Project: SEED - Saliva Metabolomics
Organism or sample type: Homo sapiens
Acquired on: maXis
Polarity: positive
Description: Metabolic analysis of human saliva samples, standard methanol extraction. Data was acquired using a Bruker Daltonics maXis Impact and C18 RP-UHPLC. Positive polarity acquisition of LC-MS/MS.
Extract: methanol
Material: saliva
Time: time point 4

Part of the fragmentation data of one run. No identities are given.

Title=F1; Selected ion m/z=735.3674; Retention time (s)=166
70.0653[0.29]
110.0708[0.26]
126.0540[0.24]
127.0859[1.00]
155.0804[0.87]
195.1115[0.14]
213.1220[0.21]
226.1167[0.25]
252.1322[0.15]
466.2732[0.32]
577.2784[0.16]
605.2720[0.30]
662.3403[0.13]
717.3729[0.13]
727.0403[0.18]
727.3745[0.22]
727.7073[0.13]
735.3652[0.62]

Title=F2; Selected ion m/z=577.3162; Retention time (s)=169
70.0670[0.21]
126.0569[0.19]
127.0886[0.68]
129.1044[0.10]
155.0838[1.00]
156.0873[0.10]
195.1156[0.17]
203.1055[0.23]
213.1266[0.09]
226.1223[0.11]
244.1325[0.15]
252.1373[0.27]
349.1908[0.11]
380.2338[0.10]
403.2242[0.18]
451.7519[0.12]
500.2780[0.20]
500.7796[0.12]

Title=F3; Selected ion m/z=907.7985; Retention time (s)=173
155.0812[0.14]
157.0969[0.38]
185.0915[0.22]
226.1187[0.17]
244.1290[0.84]
283.1403[0.15]
283.1758[0.21]
380.2278[0.39]
457.7570[0.24]
458.2589[0.13]
477.2786[0.17]
598.8223[0.28]
599.3239[0.19]
623.3486[0.24]
720.4006[0.27]
762.8782[0.14]
817.4544[0.22]
907.7983[1.00]

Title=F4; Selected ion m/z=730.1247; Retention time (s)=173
70.0657[0.15]
98.0601[0.08]
126.0550[0.21]
127.0867[0.44]
147.0766[0.25]
155.0815[0.67]
167.1172[0.08]
195.1127[0.15]
226.1185[0.13]
227.1025[0.08]
244.1288[1.00]
245.1320[0.14]
252.1338[0.21]
283.1765[0.10]
331.1609[0.16]
349.1857[0.10]
380.2274[0.17]
477.2758[0.08]

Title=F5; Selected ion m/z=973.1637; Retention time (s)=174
70.0659[0.12]
126.0552[0.13]
127.0868[0.56]
155.0815[1.00]
156.0840[0.09]
195.1122[0.15]
226.1184[0.13]
244.1290[0.54]
252.1341[0.38]
283.1406[0.11]
331.1606[0.11]
349.1857[0.20]
380.2291[0.19]
921.4717[0.13]
921.8059[0.18]
922.1398[0.15]
922.4764[0.10]
973.1638[0.43]

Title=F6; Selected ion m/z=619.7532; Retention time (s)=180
70.0680[0.56]
84.0480[0.53]
86.1002[0.89]
148.0657[0.55]
181.0672[0.62]
198.0948[0.39]
226.0901[1.00]
226.1265[0.99]
283.1501[0.38]
294.1549[0.75]
311.1830[0.64]
328.1253[0.48]
339.1782[0.55]
345.1530[0.40]
391.1750[0.60]
408.2021[0.39]
412.1975[0.49]
559.2545[0.43]

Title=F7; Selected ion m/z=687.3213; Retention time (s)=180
133.0657[0.18]
136.0806[1.00]
137.0840[0.09]
226.1272[0.09]
231.0702[0.08]
248.0967[0.26]
249.1687[0.83]
250.1721[0.15]
251.1124[0.16]
277.1647[0.58]
278.1678[0.11]
279.1078[0.31]
392.1958[0.05]
394.1381[0.06]
411.1654[0.29]
440.2346[0.07]
555.2623[0.07]
687.3214[0.09]

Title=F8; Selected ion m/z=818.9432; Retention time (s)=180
70.0681[0.25]
115.0908[0.23]
127.0914[0.29]
155.0871[0.54]
198.1310[0.20]
226.1270[1.00]
252.1440[0.27]
297.1657[0.41]
337.1633[0.26]
354.1895[0.38]
626.6827[0.73]
627.0176[0.72]
627.3510[0.38]
627.6870[0.16]
714.4028[0.17]
714.9036[0.17]
745.3907[0.21]
786.4419[0.23]

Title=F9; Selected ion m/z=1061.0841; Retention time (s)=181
127.0910[0.52]
155.0870[1.00]
198.1303[0.15]
213.1305[0.17]
226.1276[0.58]
244.1378[0.41]
252.1429[0.41]
297.1661[0.30]
349.1987[0.20]
354.1896[0.38]
451.2437[0.17]
451.2816[0.42]
939.5213[0.19]
940.0246[0.17]
973.2105[0.20]
973.5518[0.18]
1022.3151[0.16]
1061.0867[0.95]

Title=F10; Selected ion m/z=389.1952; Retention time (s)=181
110.0756[0.08]
116.0743[0.49]
129.1096[0.08]
130.0693[0.56]
132.0847[0.14]
136.0822[0.08]
156.0862[0.30]
159.0971[1.00]
160.1009[0.07]
170.0661[0.22]
174.0987[0.09]
183.0976[0.19]
185.1003[0.07]
201.1091[0.13]
203.1099[0.27]
229.1037[0.09]
249.1327[0.07]
257.1018[0.13]

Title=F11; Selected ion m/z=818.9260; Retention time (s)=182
70.0667[0.23]
115.0886[0.22]
127.0883[0.32]
155.0836[0.54]
198.1258[0.23]
226.1216[1.00]
252.1381[0.25]
297.1586[0.41]
337.1549[0.21]
354.1815[0.38]
451.2356[0.17]
626.6696[0.65]
627.0025[0.61]
627.3376[0.33]
745.3691[0.22]
786.0917[0.19]
786.4264[0.25]
786.7582[0.18]

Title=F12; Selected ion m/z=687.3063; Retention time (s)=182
70.0668[0.53]
115.0885[0.28]
126.0574[0.20]
127.0885[0.38]
136.0777[0.18]
155.0829[0.42]
157.0982[0.23]
169.0991[0.26]
195.1153[0.22]
198.1251[0.22]
213.1263[0.20]
226.1210[1.00]
243.1483[0.22]
249.1627[0.17]
283.1429[0.22]
337.1538[0.18]
354.1825[0.22]
593.3250[0.17]
